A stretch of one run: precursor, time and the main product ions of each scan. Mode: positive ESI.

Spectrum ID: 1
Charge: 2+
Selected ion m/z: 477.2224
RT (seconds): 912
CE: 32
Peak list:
[189.044:91]
[207.053:48]
[233.071:188]
[277.095:118]
[398.212:57]
[420.226:1000]
[420.726:394]
[477.217:598]
[817.466:137]
[818.460:48]

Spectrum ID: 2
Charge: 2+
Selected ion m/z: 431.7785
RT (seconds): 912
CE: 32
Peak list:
[89.060:222]
[121.065:136]
[133.085:122]
[233.070:165]
[525.290:151]
[569.313:122]
[713.439:105]
[733.398:1000]
[734.399:267]
[845.524:269]

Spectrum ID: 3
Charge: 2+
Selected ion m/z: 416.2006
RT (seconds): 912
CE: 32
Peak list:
[123.024:70]
[184.074:118]
[189.044:85]
[233.071:183]
[277.094:108]
[381.172:85]
[398.212:1000]
[398.716:241]
[773.431:149]

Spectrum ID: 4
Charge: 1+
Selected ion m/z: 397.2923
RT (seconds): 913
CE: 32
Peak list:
[80.948:8]
[302.786:8]
[397.293:1000]

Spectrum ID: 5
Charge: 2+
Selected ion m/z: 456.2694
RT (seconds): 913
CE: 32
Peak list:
[114.057:8]
[114.077:6]
[456.270:1000]
[889.551:81]
[890.555:28]

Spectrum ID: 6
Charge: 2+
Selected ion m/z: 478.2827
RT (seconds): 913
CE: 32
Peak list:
[119.560:9]
[119.582:7]
[420.727:5]
[478.282:1000]
[933.578:80]
[934.573:31]

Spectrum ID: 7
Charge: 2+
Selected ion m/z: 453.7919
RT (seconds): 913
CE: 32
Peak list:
[89.060:351]
[121.065:194]
[133.086:192]
[525.289:189]
[569.314:212]
[713.442:149]
[757.475:142]
[777.426:1000]
[778.427:285]
[889.542:189]

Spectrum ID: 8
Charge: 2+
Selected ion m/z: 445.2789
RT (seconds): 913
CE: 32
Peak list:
[89.060:482]
[121.065:292]
[133.086:249]
[407.203:190]
[525.291:223]
[569.312:240]
[713.442:229]
[757.467:193]
[777.428:1000]
[778.436:314]

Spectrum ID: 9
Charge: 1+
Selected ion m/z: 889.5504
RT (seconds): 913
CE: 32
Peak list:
[155.068:18]
[199.095:24]
[243.120:15]
[271.152:16]
[287.146:22]
[375.198:18]
[463.249:19]
[551.309:17]
[639.361:18]
[889.551:1000]

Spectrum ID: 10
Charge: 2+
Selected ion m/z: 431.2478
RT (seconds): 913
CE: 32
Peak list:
[89.059:28]
[121.066:20]
[133.087:20]
[233.070:34]
[277.096:22]
[409.239:23]
[431.248:1000]
[525.289:30]
[733.399:166]
[845.528:47]

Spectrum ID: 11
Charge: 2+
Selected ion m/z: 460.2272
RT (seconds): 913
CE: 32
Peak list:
[189.044:72]
[207.054:43]
[233.070:127]
[251.082:36]
[277.096:97]
[420.226:67]
[442.239:1000]
[442.741:355]
[607.375:35]
[861.482:40]

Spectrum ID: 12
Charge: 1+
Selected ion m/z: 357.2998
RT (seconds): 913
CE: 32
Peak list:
[95.086:617]
[107.085:870]
[109.101:843]
[121.102:755]
[135.117:1000]
[202.873:741]
[220.885:689]
[265.253:774]
[296.953:625]
[339.279:660]

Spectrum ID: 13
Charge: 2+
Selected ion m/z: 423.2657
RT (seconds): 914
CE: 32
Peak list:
[89.060:606]
[121.065:545]
[133.087:394]
[184.073:245]
[233.191:156]
[407.206:151]
[481.262:257]
[525.292:171]
[669.417:184]
[733.397:1000]

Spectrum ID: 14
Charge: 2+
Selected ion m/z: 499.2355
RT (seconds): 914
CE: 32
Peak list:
[89.060:80]
[189.044:65]
[233.069:163]
[277.095:85]
[420.219:100]
[442.239:1000]
[442.742:334]
[499.231:450]
[866.479:95]
[867.490:74]

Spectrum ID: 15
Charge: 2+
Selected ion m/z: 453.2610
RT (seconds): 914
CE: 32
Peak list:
[89.060:57]
[121.065:26]
[133.086:34]
[233.070:29]
[453.261:1000]
[525.289:31]
[569.305:29]
[713.439:27]
[777.426:194]
[889.547:38]

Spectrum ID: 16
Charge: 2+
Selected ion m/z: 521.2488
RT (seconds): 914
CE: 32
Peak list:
[189.044:87]
[207.054:73]
[233.070:175]
[264.268:90]
[277.095:111]
[442.238:135]
[464.252:1000]
[464.754:420]
[521.246:375]
[651.402:61]

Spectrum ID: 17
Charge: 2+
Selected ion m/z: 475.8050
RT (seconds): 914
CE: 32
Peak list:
[89.060:484]
[107.049:411]
[121.065:253]
[133.086:292]
[149.060:215]
[525.288:181]
[569.315:276]
[613.340:278]
[821.451:1000]
[822.450:301]

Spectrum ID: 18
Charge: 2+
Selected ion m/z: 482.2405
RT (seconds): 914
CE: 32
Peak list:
[189.043:59]
[207.054:54]
[233.070:138]
[277.096:78]
[419.853:48]
[442.241:107]
[464.252:1000]
[464.753:367]
[467.907:53]
[651.413:47]

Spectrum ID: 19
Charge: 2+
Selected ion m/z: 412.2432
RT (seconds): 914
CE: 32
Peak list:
[80.948:30]
[98.802:20]
[116.915:19]
[148.177:19]
[184.070:26]
[302.785:37]
[412.242:1000]
[801.493:171]
[802.485:41]

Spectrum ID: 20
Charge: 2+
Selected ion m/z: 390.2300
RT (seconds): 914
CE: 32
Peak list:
[69.362:65]
[69.639:67]
[80.949:113]
[84.113:57]
[102.204:68]
[141.018:62]
[390.225:1000]
[757.471:210]

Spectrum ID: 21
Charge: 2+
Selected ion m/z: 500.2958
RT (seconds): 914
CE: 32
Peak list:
[125.063:9]
[133.086:6]
[500.296:1000]
[977.604:75]
[978.594:29]

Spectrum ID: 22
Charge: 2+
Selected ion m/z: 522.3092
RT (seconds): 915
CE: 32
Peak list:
[130.565:9]
[130.590:6]
[464.754:16]
[522.310:1000]
[1021.631:83]
[1022.632:37]

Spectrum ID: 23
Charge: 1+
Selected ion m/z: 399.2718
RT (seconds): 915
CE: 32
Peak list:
[80.948:5]
[315.159:7]
[399.273:1000]

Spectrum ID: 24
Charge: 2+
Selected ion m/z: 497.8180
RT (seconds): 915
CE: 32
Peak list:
[89.060:698]
[121.065:365]
[133.086:493]
[569.320:272]
[613.345:456]
[657.368:422]
[757.465:267]
[801.492:288]
[865.476:1000]
[866.482:394]

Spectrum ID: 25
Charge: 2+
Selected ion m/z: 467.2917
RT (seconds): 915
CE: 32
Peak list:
[89.060:1000]
[121.065:403]
[133.086:458]
[407.202:282]
[569.315:333]
[613.338:395]
[757.459:365]
[801.483:331]
[821.449:932]
[822.449:415]

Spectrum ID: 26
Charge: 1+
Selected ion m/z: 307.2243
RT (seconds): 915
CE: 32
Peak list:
[80.948:18]
[202.872:19]
[204.870:12]
[218.865:13]
[219.870:11]
[220.877:28]
[222.882:21]
[265.176:26]
[278.849:20]
[307.223:1000]

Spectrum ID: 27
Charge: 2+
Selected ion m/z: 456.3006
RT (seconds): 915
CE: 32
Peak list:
[243.126:156]
[594.308:149]
[889.547:1000]
[890.548:278]

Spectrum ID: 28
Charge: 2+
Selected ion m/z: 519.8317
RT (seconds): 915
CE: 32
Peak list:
[89.060:240]
[121.065:108]
[133.086:243]
[184.074:1000]
[613.357:127]
[657.363:173]
[701.386:128]
[801.503:108]
[909.501:291]
[910.493:120]

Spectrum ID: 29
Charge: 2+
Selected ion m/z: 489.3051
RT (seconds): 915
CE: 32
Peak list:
[89.060:1000]
[121.064:388]
[133.086:588]
[451.229:314]
[613.344:484]
[657.365:297]
[757.471:299]
[801.500:371]
[865.487:687]
[866.466:289]

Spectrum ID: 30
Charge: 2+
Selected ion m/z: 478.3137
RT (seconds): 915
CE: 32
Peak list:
[71.349:88]
[89.060:136]
[119.562:98]
[133.084:102]
[136.711:104]
[350.199:95]
[419.238:109]
[879.250:101]
[933.580:1000]
[934.570:375]

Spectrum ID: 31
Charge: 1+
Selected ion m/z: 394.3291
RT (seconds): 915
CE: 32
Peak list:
[80.948:30]
[82.945:13]
[184.074:43]
[394.329:1000]

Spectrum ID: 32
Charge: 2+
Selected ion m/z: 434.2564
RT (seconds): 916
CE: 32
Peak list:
[184.074:113]
[256.005:60]
[264.268:63]
[424.801:47]
[425.301:140]
[425.803:52]
[434.256:1000]
[467.171:25]
[845.526:113]
[846.521:28]

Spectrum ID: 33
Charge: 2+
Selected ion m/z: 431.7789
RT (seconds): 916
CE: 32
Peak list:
[91.059:470]
[183.467:436]
[184.073:749]
[249.664:443]
[302.801:1000]
[311.297:569]
[312.301:651]
[395.279:577]
[399.217:496]
[445.812:451]

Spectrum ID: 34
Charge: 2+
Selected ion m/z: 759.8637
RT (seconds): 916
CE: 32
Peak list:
[405.874:109]
[435.920:102]
[439.916:241]
[453.928:106]
[596.896:155]
[597.902:88]
[598.892:1000]
[599.893:293]
[757.868:184]
[920.835:109]

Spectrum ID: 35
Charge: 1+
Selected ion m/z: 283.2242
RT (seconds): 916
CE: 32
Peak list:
[69.070:13]
[71.085:10]
[81.069:16]
[83.085:14]
[89.059:9]
[95.085:17]
[109.100:13]
[135.118:9]
[265.250:11]
[283.222:1000]

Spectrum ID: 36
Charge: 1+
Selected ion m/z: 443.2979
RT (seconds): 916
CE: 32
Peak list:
[80.948:6]
[443.299:1000]

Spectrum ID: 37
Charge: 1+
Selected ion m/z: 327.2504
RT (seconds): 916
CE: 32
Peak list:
[80.948:49]
[82.944:10]
[89.060:14]
[98.984:244]
[113.948:10]
[174.993:62]
[250.997:12]
[302.785:10]
[313.204:11]
[327.252:1000]

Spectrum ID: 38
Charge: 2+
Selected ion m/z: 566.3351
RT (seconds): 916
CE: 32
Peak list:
[89.060:8]
[121.064:5]
[133.086:8]
[141.571:8]
[508.780:11]
[566.335:1000]
[1109.685:78]
[1110.677:37]

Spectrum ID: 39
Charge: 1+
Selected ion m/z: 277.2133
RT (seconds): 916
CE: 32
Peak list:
[57.070:165]
[72.937:389]
[84.960:207]
[190.874:223]
[191.881:169]
[206.870:164]
[208.883:704]
[230.919:158]
[235.170:1000]
[248.931:161]

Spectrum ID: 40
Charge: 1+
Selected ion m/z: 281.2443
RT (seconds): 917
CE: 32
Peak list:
[57.070:56]
[80.948:101]
[84.959:61]
[95.086:83]
[165.092:109]
[180.887:86]
[208.883:92]
[238.896:70]
[250.180:144]
[281.246:1000]

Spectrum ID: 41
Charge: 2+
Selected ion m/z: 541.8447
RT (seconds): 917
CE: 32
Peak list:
[80.948:314]
[86.097:258]
[104.106:243]
[146.982:1000]
[184.073:719]
[185.078:266]
[337.277:313]
[457.107:228]
[483.247:861]
[953.524:300]

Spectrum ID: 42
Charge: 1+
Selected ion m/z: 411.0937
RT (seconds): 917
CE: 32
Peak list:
[80.948:86]
[180.823:30]
[184.075:58]
[238.253:80]
[302.791:46]
[308.968:33]
[411.092:1000]

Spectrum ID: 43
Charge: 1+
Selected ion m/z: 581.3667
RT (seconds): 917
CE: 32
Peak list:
[80.948:21]
[155.012:53]
[184.074:34]
[247.952:21]
[339.292:35]
[581.367:1000]

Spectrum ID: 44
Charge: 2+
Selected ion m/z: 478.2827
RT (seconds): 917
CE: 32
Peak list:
[67.054:27]
[69.070:34]
[80.948:27]
[81.070:67]
[83.086:28]
[86.097:35]
[95.086:58]
[109.102:34]
[337.274:1000]
[933.568:26]

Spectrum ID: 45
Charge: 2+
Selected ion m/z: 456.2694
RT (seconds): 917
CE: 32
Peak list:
[80.948:96]
[203.880:226]
[217.860:96]
[302.800:86]
[393.850:117]
[411.865:216]
[423.903:119]
[441.915:236]
[456.268:1000]
[889.538:88]

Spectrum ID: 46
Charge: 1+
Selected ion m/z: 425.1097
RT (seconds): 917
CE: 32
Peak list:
[80.948:74]
[184.076:84]
[207.063:41]
[281.133:183]
[365.194:642]
[425.106:1000]

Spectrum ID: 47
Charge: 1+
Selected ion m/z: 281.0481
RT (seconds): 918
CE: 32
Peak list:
[57.070:519]
[80.947:768]
[81.070:630]
[95.085:989]
[165.090:1000]
[180.888:583]
[208.883:880]
[226.889:536]
[234.911:514]
[281.051:679]

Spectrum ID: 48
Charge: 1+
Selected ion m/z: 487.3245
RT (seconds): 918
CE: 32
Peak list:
[80.948:6]
[121.842:5]
[287.149:7]
[473.192:5]
[487.324:1000]

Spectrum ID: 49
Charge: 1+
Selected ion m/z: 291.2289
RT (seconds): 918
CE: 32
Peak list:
[72.937:112]
[176.080:118]
[190.875:103]
[208.884:139]
[218.867:348]
[219.873:99]
[220.882:162]
[249.186:177]
[259.114:164]
[291.228:1000]

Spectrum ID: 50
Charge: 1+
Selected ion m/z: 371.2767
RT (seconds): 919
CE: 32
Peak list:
[73.047:128]
[91.057:90]
[202.875:69]
[285.010:172]
[304.939:89]
[310.935:74]
[312.298:82]
[322.952:107]
[355.073:118]
[371.279:1000]

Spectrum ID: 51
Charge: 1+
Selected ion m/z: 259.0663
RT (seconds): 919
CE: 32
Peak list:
[80.948:160]
[84.960:274]
[136.932:150]
[185.028:269]
[212.947:472]
[215.040:931]
[218.869:204]
[227.048:116]
[230.956:185]
[245.050:1000]

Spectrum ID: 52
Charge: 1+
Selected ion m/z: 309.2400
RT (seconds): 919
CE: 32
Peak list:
[72.937:436]
[190.873:596]
[191.880:278]
[206.868:351]
[208.884:1000]
[209.889:190]
[224.878:197]
[262.890:421]
[280.846:169]
[294.962:450]

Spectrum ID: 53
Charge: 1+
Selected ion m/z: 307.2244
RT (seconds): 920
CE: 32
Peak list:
[80.948:51]
[202.874:97]
[203.877:53]
[204.872:78]
[206.893:57]
[218.865:75]
[220.882:152]
[222.885:105]
[278.850:65]
[307.220:1000]

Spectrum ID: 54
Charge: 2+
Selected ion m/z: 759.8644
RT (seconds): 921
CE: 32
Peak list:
[405.874:120]
[435.921:104]
[439.916:244]
[453.927:111]
[596.897:162]
[597.904:84]
[598.891:1000]
[599.892:293]
[757.868:175]
[920.839:112]

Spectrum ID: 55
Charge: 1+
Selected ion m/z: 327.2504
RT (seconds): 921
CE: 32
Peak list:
[80.948:17]
[82.945:5]
[89.059:6]
[98.984:87]
[174.992:24]
[327.251:1000]

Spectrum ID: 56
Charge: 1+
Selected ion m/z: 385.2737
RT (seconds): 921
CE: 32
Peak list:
[67.054:372]
[79.054:392]
[81.070:283]
[91.054:413]
[93.070:382]
[95.086:221]
[105.070:302]
[119.086:263]
[131.086:227]
[385.278:1000]

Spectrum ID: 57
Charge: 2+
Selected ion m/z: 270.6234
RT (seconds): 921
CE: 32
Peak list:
[136.932:189]
[210.936:522]
[224.953:159]
[228.946:140]
[238.968:139]
[255.970:163]
[343.194:631]
[479.187:1000]
[480.195:172]
[497.200:186]

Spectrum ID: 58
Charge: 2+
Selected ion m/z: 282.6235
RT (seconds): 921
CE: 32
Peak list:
[81.070:159]
[83.086:106]
[95.085:150]
[109.101:152]
[136.931:144]
[154.942:121]
[250.178:780]
[367.194:587]
[503.187:1000]
[504.187:255]

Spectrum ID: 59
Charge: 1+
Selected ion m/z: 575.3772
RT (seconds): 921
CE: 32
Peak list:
[63.927:40]
[80.948:21]
[82.945:18]
[313.912:19]
[575.377:1000]

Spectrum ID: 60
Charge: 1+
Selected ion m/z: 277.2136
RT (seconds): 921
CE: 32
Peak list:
[72.937:407]
[84.960:165]
[179.107:144]
[190.875:193]
[191.882:163]
[206.869:158]
[208.883:599]
[224.880:161]
[235.169:1000]
[248.932:156]

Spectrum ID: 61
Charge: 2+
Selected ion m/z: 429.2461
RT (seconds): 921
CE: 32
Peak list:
[80.947:56]
[86.097:33]
[184.074:63]
[186.947:38]
[207.091:32]
[366.411:31]
[413.309:147]
[429.246:1000]
[835.510:219]
[836.495:67]

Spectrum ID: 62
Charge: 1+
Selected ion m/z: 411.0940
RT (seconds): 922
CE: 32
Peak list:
[57.071:48]
[80.948:48]
[109.104:32]
[184.073:54]
[200.975:92]
[238.017:31]
[302.834:31]
[367.200:56]
[411.093:1000]

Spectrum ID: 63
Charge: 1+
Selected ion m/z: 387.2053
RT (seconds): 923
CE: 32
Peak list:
[80.948:25]
[112.991:33]
[131.001:39]
[267.163:320]
[285.174:1000]
[299.188:72]
[303.185:239]
[341.199:177]
[373.190:37]
[387.202:208]

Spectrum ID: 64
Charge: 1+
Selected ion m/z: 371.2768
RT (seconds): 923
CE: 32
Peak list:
[73.047:25]
[91.057:17]
[133.035:14]
[161.030:127]
[202.874:16]
[285.010:30]
[304.943:21]
[322.950:22]
[355.073:26]
[371.278:1000]

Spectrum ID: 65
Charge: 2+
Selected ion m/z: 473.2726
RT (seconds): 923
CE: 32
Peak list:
[80.948:313]
[95.244:96]
[120.156:91]
[157.366:96]
[184.073:146]
[227.199:233]
[238.562:114]
[923.548:1000]
[924.547:409]

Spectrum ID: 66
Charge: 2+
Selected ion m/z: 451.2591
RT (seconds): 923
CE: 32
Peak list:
[79.002:44]
[80.947:64]
[89.060:54]
[97.940:43]
[173.637:49]
[184.070:73]
[451.256:1000]
[879.516:177]

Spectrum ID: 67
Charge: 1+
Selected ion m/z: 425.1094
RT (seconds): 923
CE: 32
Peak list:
[68.957:28]
[80.948:43]
[90.052:26]
[180.991:39]
[182.953:29]
[184.075:52]
[281.135:86]
[365.100:46]
[365.193:326]
[425.106:1000]

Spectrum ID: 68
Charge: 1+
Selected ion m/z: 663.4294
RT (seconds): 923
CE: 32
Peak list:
[73.710:40]
[112.286:41]
[113.207:38]
[302.824:47]
[663.430:1000]

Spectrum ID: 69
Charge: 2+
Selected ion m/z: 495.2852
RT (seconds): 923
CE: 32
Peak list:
[80.948:23]
[184.073:26]
[215.991:16]
[227.201:32]
[435.884:16]
[453.895:60]
[467.910:27]
[495.286:1000]
[967.578:128]
[968.579:50]

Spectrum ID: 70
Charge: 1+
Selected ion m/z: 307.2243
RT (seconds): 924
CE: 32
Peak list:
[80.947:21]
[202.870:26]
[206.887:20]
[218.867:21]
[220.878:44]
[221.879:15]
[222.881:28]
[278.849:19]
[302.774:16]
[307.221:1000]

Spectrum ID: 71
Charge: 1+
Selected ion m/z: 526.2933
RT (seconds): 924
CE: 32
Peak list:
[69.070:153]
[80.948:345]
[184.072:327]
[385.268:886]
[522.890:205]
[526.299:1000]

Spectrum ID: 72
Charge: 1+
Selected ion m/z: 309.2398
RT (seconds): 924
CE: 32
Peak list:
[72.937:423]
[80.948:205]
[190.874:406]
[191.879:215]
[206.867:257]
[208.884:1000]
[224.879:178]
[236.878:194]
[262.894:401]
[294.955:304]

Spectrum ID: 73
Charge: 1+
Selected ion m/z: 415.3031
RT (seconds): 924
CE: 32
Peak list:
[80.948:6]
[91.054:9]
[123.024:10]
[415.303:1000]

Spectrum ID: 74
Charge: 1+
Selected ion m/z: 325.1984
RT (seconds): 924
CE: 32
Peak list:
[80.948:255]
[195.100:220]
[202.872:1000]
[218.868:601]
[220.884:512]
[272.951:305]
[278.942:522]
[290.959:542]
[296.951:611]
[308.972:313]

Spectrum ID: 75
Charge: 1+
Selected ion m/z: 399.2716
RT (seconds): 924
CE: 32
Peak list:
[80.948:47]
[152.902:18]
[340.336:31]
[399.273:1000]

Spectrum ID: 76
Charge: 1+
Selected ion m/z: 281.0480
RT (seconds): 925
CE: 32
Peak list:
[57.070:818]
[69.070:551]
[80.947:813]
[81.070:1000]
[95.085:831]
[97.101:678]
[165.092:783]
[180.889:697]
[208.882:573]
[245.224:663]

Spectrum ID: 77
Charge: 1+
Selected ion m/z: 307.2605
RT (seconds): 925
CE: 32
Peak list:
[80.947:713]
[202.869:734]
[203.873:449]
[204.871:499]
[206.887:517]
[218.865:529]
[220.875:1000]
[221.882:404]
[222.879:729]
[278.847:474]

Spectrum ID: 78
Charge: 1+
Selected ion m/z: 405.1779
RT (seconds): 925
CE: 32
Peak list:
[80.947:997]
[184.074:1000]
[355.260:704]
[397.877:504]

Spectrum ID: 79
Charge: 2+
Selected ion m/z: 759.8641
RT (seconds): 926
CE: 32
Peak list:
[405.875:114]
[435.921:103]
[439.915:260]
[453.929:112]
[596.898:161]
[597.901:92]
[598.891:1000]
[599.893:300]
[757.867:186]
[920.838:117]

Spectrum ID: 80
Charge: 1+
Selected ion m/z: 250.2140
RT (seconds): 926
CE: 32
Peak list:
[80.948:144]
[82.945:127]
[98.984:340]
[127.955:131]
[161.011:200]
[173.012:298]
[221.946:139]
[235.959:183]
[250.216:1000]

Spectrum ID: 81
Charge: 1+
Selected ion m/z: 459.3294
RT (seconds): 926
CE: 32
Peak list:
[51.033:32]
[80.948:15]
[105.124:9]
[291.776:10]
[310.105:9]
[343.221:12]
[409.739:9]
[427.284:16]
[459.331:1000]

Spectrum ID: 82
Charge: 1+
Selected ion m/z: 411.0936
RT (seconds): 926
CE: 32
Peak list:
[54.032:42]
[57.070:74]
[71.086:64]
[80.948:46]
[85.102:76]
[184.073:58]
[411.093:1000]

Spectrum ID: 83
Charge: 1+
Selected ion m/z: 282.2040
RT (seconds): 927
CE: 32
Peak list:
[95.965:70]
[155.879:62]
[250.177:1000]

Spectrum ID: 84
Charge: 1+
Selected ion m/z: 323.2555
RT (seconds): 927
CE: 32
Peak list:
[72.937:43]
[84.938:29]
[190.872:83]
[206.868:43]
[208.883:133]
[218.871:35]
[220.884:31]
[290.926:27]
[308.936:93]
[323.257:1000]

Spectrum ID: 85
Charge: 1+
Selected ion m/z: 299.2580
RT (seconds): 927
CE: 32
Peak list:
[57.070:707]
[83.086:717]
[95.085:733]
[109.101:707]
[141.128:709]
[184.073:1000]
[216.894:758]
[255.862:888]
[270.816:860]
[285.030:674]

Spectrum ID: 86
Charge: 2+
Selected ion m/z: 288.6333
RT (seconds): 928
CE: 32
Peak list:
[57.070:187]
[70.065:134]
[71.086:137]
[72.067:56]
[72.077:57]
[85.101:95]
[88.076:421]
[102.091:69]
[106.086:1000]
[270.279:183]

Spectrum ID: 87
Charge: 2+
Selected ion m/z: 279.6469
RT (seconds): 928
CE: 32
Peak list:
[129.524:128]
[148.532:380]
[149.023:1000]
[157.537:187]
[184.075:153]
[217.001:128]
[235.013:165]
[247.012:102]
[279.648:617]
[319.195:127]

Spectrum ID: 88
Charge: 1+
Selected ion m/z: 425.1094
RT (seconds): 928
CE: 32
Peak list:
[72.882:20]
[80.948:38]
[184.073:56]
[216.002:29]
[260.094:24]
[281.136:66]
[302.775:26]
[365.194:258]
[402.034:28]
[425.108:1000]

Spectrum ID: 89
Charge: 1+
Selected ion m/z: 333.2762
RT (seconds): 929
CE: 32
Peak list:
[80.947:230]
[99.081:260]
[202.875:332]
[218.868:1000]
[219.871:467]
[220.884:588]
[265.087:295]
[281.086:250]
[287.128:546]
[305.141:350]

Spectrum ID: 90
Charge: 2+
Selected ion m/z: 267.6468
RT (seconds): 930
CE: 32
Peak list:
[86.097:196]
[129.525:469]
[148.532:575]
[157.538:488]
[184.074:718]
[240.099:946]
[267.647:409]
[285.174:257]
[295.195:406]
[313.205:1000]

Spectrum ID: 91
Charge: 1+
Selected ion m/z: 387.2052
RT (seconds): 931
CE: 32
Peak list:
[60.045:21]
[112.991:40]
[131.002:33]
[267.163:325]
[285.174:1000]
[299.190:70]
[303.184:214]
[341.200:177]
[368.388:42]
[387.204:171]

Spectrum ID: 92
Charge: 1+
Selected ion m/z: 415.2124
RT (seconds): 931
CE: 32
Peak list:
[247.026:7]
[415.212:1000]

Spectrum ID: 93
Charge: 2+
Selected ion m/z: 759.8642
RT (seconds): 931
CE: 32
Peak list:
[405.874:107]
[435.920:111]
[439.916:244]
[453.927:101]
[596.895:176]
[597.900:86]
[598.891:1000]
[599.892:298]
[757.866:178]
[920.836:113]

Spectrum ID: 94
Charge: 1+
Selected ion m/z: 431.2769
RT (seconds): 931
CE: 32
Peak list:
[164.985:34]
[188.946:59]
[205.989:43]
[206.989:34]
[285.175:25]
[371.184:42]
[389.198:63]
[407.208:27]
[413.265:47]
[431.277:1000]

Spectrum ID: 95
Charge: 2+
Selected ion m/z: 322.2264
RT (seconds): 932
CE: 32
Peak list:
[57.070:127]
[71.086:105]
[112.028:298]
[131.002:297]
[217.127:483]
[223.049:181]
[267.163:217]
[285.173:176]
[322.227:1000]
[359.210:248]

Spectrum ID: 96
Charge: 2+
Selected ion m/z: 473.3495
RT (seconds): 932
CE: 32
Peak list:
[112.028:103]
[131.002:95]
[217.127:233]
[223.050:73]
[267.163:66]
[285.173:81]
[322.227:1000]
[322.728:258]
[359.211:100]
[473.346:132]

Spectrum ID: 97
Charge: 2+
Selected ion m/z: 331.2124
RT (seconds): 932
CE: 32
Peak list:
[57.070:502]
[71.086:467]
[95.085:446]
[241.022:324]
[267.164:404]
[285.176:1000]
[285.245:376]
[359.170:294]
[377.184:917]
[433.208:386]

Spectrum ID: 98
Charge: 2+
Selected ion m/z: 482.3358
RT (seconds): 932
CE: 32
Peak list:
[71.086:329]
[95.086:304]
[211.206:475]
[241.024:234]
[285.243:1000]
[331.210:378]
[359.175:241]
[377.183:514]
[433.205:265]
[451.222:410]

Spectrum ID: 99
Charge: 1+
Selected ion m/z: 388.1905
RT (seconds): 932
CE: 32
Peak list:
[55.935:106]
[72.937:107]
[90.948:81]
[267.164:112]
[268.166:330]
[285.174:316]
[286.177:1000]
[303.180:75]
[304.188:227]
[342.204:265]

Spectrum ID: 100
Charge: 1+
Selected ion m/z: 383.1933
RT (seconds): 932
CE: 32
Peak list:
[55.936:24]
[57.070:25]
[58.978:24]
[80.948:1000]
[109.103:27]
[184.073:43]
[226.969:24]
[325.237:25]

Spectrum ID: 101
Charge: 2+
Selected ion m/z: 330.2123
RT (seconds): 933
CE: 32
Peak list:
[57.070:92]
[71.086:90]
[98.985:162]
[164.985:80]
[206.006:263]
[237.127:226]
[315.174:1000]
[315.254:70]
[374.185:81]
[375.182:164]

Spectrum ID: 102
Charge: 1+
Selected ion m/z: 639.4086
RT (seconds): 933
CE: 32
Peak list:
[71.040:33]
[111.041:18]
[127.037:16]
[155.069:18]
[171.062:17]
[184.074:38]
[199.094:24]
[434.238:24]
[553.299:43]
[639.409:1000]

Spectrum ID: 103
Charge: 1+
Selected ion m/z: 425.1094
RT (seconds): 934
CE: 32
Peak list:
[80.948:48]
[86.060:33]
[184.074:58]
[246.174:19]
[252.271:32]
[256.001:32]
[281.137:39]
[302.793:41]
[365.193:234]
[425.108:1000]

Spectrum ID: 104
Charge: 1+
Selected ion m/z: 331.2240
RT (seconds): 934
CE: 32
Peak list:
[82.944:29]
[98.984:187]
[229.084:31]
[237.132:30]
[238.132:88]
[269.967:42]
[271.162:39]
[315.176:34]
[316.178:416]
[331.222:1000]

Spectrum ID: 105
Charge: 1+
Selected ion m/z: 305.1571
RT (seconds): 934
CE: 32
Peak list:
[67.935:114]
[201.865:138]
[202.873:313]
[203.880:91]
[218.868:407]
[219.875:146]
[220.884:516]
[242.904:83]
[290.963:145]
[305.158:1000]

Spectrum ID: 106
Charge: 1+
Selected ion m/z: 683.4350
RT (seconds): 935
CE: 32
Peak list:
[75.931:30]
[127.036:21]
[155.068:24]
[171.063:22]
[184.073:35]
[199.094:25]
[243.122:21]
[419.227:20]
[597.327:59]
[683.434:1000]

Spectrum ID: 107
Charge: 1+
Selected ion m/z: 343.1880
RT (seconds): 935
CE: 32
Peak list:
[57.070:440]
[80.948:386]
[139.004:605]
[157.014:823]
[231.064:1000]
[240.233:985]
[283.262:820]
[294.961:516]
[301.141:825]
[312.966:429]

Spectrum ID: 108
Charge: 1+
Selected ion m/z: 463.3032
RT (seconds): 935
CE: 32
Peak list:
[52.008:564]
[80.948:802]
[82.945:645]
[337.168:653]
[417.321:1000]

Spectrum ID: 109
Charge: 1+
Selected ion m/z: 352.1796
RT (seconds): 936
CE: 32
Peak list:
[202.872:348]
[203.875:574]
[219.868:459]
[220.881:338]
[221.885:419]
[266.983:330]
[305.944:589]
[323.956:1000]
[337.161:814]
[352.183:792]

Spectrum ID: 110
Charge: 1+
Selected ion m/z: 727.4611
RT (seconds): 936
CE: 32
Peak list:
[155.069:19]
[171.063:27]
[184.074:24]
[199.095:33]
[215.091:19]
[271.152:25]
[375.198:19]
[463.254:24]
[641.351:73]
[727.461:1000]

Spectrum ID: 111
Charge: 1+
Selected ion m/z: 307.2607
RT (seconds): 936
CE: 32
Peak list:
[80.948:514]
[202.872:894]
[203.877:329]
[204.875:621]
[218.870:564]
[220.881:1000]
[221.883:527]
[222.884:478]
[242.907:272]
[278.852:432]

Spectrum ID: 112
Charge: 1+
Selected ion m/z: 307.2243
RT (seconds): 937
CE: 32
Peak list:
[80.947:46]
[202.869:81]
[203.871:34]
[204.872:51]
[218.866:68]
[220.877:121]
[221.879:42]
[222.880:80]
[278.848:34]
[307.220:1000]

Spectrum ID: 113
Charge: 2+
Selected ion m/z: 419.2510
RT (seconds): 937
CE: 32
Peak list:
[71.086:55]
[80.948:37]
[85.101:46]
[107.049:1000]
[121.065:51]
[149.023:39]
[149.060:198]
[184.073:48]
[815.514:274]
[816.510:69]

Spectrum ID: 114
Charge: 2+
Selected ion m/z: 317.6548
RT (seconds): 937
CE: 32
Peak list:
[86.096:176]
[106.086:256]
[148.532:587]
[156.981:205]
[157.537:406]
[174.991:371]
[184.073:188]
[267.647:1000]
[268.149:250]
[478.329:183]

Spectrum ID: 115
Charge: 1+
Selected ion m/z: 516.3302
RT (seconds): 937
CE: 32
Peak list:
[50.055:32]
[80.947:40]
[101.868:38]
[147.080:51]
[150.053:112]
[184.073:34]
[209.066:33]
[516.329:1000]

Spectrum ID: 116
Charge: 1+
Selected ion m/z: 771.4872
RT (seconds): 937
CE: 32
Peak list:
[93.994:50]
[171.061:58]
[184.073:94]
[439.914:94]
[685.374:59]
[771.492:1000]

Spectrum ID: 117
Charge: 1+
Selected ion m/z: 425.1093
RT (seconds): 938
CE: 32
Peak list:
[80.948:21]
[86.097:13]
[89.059:9]
[143.071:11]
[184.074:24]
[216.217:10]
[256.003:12]
[281.136:13]
[365.193:73]
[425.108:1000]

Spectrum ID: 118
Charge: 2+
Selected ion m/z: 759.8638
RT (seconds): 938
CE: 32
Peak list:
[405.875:123]
[435.921:111]
[439.916:243]
[453.929:102]
[596.898:158]
[597.903:86]
[598.891:1000]
[599.891:294]
[757.867:161]
[920.836:118]

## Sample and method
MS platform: Thermo Q Exactive HF-X Orbitrap
Study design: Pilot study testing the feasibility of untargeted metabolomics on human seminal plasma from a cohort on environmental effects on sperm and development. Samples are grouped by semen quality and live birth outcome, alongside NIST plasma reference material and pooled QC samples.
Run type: pooled QC
Sample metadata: material: Seminal plasma; chromatography: Reversed phase; Acquity UPLC HSS T3 C18 (100 x 2.1mm, 1.8um)
Dataset: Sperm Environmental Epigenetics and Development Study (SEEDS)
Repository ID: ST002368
